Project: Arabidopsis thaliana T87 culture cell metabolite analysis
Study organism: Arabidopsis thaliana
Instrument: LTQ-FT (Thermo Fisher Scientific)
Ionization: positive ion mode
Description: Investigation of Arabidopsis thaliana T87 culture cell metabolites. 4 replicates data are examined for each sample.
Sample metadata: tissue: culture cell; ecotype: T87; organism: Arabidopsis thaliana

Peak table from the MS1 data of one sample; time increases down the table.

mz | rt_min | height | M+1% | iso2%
250.209 | 44.98 | 6.4e3 | - | -
224.185 | 44.98 | 4.9e3 | - | -
218.596 | 45.00 | 6.5e3 | - | -
432.239 | 45.01 | 2.4e4 | 35 | -
851.398 | 45.01 | 1.6e4 | 57 | -
460.270 | 45.03 | 1.6e4 | - | -
415.212 | 45.03 | 1.5e4 | - | -
601.266 | 45.03 | 6.8e3 | - | -
437.186 | 45.05 | 2.2e4 | 26 | -
453.158 | 45.05 | 3.1e3 | - | -
453.168 | 45.06 | 2.0e4 | - | -
218.597 | 45.06 | 7.6e3 | - | -
432.231 | 45.06 | 4.7e3 | - | -
218.595 | 45.08 | 5.5e3 | - | -
596.311 | 45.09 | 9.4e3 | - | -
229.141 | 45.13 | 6.0e3 | - | -
579.284 | 45.14 | 7.5e3 | - | -
711.497 | 45.17 | 1.3e4 | 46 | -
664.464 | 45.17 | 5.0e3 | - | -
224.185 | 45.20 | 4.8e3 | - | -
294.264 | 45.24 | 5.6e3 | - | -
707.464 | 45.26 | 1.2e4 | - | -
1078.694 | 45.26 | 5.8e3 | - | -
249.206 | 45.29 | 2.9e4 | - | -
702.508 | 45.29 | 1.8e4 | - | -
478.293 | 45.29 | 4.6e3 | - | -
267.236 | 45.30 | 6.4e3 | - | -
207.159 | 45.30 | 5.1e3 | - | -
733.479 | 45.32 | 5.9e3 | - | -
657.205 | 45.33 | 3.1e3 | - | -
682.324 | 45.35 | 2.3e4 | 46 | -
682.304 | 45.35 | 3.6e3 | - | -
643.589 | 45.37 | 1.0e4 | - | -
666.605 | 45.37 | 5.0e3 | - | -
332.275 | 45.38 | 1.6e4 | - | -
294.264 | 45.38 | 8.5e3 | - | -
338.238 | 45.41 | 1.4e4 | - | -
705.527 | 45.41 | 6.9e3 | - | -
361.315 | 45.43 | 6.8e3 | - | -
360.306 | 45.43 | 4.4e3 | - | -
